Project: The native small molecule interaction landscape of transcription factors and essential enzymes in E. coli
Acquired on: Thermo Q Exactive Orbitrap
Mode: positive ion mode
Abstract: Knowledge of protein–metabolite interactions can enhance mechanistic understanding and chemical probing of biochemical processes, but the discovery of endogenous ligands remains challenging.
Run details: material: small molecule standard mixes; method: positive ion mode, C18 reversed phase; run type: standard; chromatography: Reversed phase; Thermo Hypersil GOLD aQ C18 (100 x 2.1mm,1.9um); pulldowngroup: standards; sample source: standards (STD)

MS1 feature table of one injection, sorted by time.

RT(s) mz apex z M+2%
223 221.048 4.2e5 - -
224 469.176 1.4e8 1 5
224 174.091 7.0e6 1 -
224 251.070 5.2e6 1 2
224 279.065 3.0e6 1 2
224 403.103 2.8e6 1 3
224 191.118 2.8e6 1 -
224 452.149 1.4e6 1 4
224 523.095 1.1e6 1 17
224 485.170 6.7e5 1 -
224 297.024 5.6e5 1 -
224 159.068 4.4e5 - -
224 307.144 4.2e5 1 -
224 278.117 3.5e5 1 -
224 491.157 3.2e5 1 -
225 301.047 5.3e5 1 -
225 363.133 4.5e5 1 -
226 383.094 1.4e7 1 8
226 265.016 5.5e6 1 5
226 237.021 2.1e6 1 7
226 251.036 1.8e6 1 4
226 367.121 1.6e6 1 -
226 385.159 1.1e6 1 5
226 381.098 9.4e5 - -
226 249.043 8.4e5 1 -
226 187.073 8.3e5 1 -
226 254.987 8.1e5 1 33
226 315.034 6.0e5 1 -
226 310.050 5.5e5 1 -
226 403.169 5.2e5 1 16
226 382.096 4.9e5 - -
226 385.132 4.4e5 - -
226 387.089 4.3e5 1 -
226 324.066 3.6e5 - -
226 263.020 3.5e5 - -
226 445.136 3.4e5 - -
226 271.112 3.2e5 - -
226 285.091 3.2e5 1 -
226 257.096 3.2e5 1 32
229 440.150 4.3e5 1 -
230 267.032 3.1e6 1 6
230 381.079 2.6e6 1 -
230 378.170 1.9e6 1 4
230 397.074 1.5e6 1 -
230 379.063 1.2e6 1 -
230 281.047 7.1e5 1 20
230 295.009 5.6e5 1 -
230 411.089 5.4e5 - -
230 237.044 5.1e5 1 -
230 439.132 4.5e5 1 -
230 249.021 4.5e5 1 -
230 365.106 4.4e5 1 -
230 381.128 3.3e5 1 -
230 213.146 3.2e5 - -
231 494.208 3.3e6 1 5
231 209.154 3.5e5 1 -
231 305.136 3.2e5 - -
232 359.113 9.3e5 1 -
232 290.082 5.9e5 1 -
232 327.087 5.0e5 1 -
232 431.125 4.8e5 1 17
232 177.055 3.5e5 - -
232 267.065 3.4e5 1 23
234 444.145 3.4e5 1 -
236 722.986 4.4e5 1 -
236 255.159 3.5e5 1 -
237 158.154 1.6e6 1 -
237 477.182 1.1e6 1 5
238 419.113 1.9e6 1 4
238 381.097 1.5e6 1 3
238 441.095 1.5e6 1 4
239 201.149 2.0e7 1 -
239 319.084 3.6e6 1 12
239 491.231 1.5e6 1 -
239 303.112 9.5e5 1 7
239 279.093 5.8e5 1 -
239 309.055 4.4e5 - -
239 349.071 4.1e5 1 -
239 332.092 4.0e5 1 -
239 225.167 4.0e5 - -
239 403.079 3.8e5 1 -
239 223.133 3.3e5 - -
240 241.141 1.1e7 1 1
240 219.159 1.0e6 1 -
241 225.149 3.6e5 1 -
243 536.230 4.3e5 1 -
243 198.186 3.5e5 - -
244 249.079 2.6e6 1 5
244 263.095 8.7e5 1 12
244 361.168 4.7e5 - -
244 159.138 4.6e5 1 -
244 343.157 4.2e5 - -
244 417.194 3.6e5 - -
244 277.056 3.3e5 - -
244 231.068 3.2e5 - -
248 335.183 3.9e5 1 -
249 311.186 1.2e7 1 2
249 333.168 3.9e6 1 2
249 209.118 1.8e6 1 -
249 255.123 1.2e6 1 -
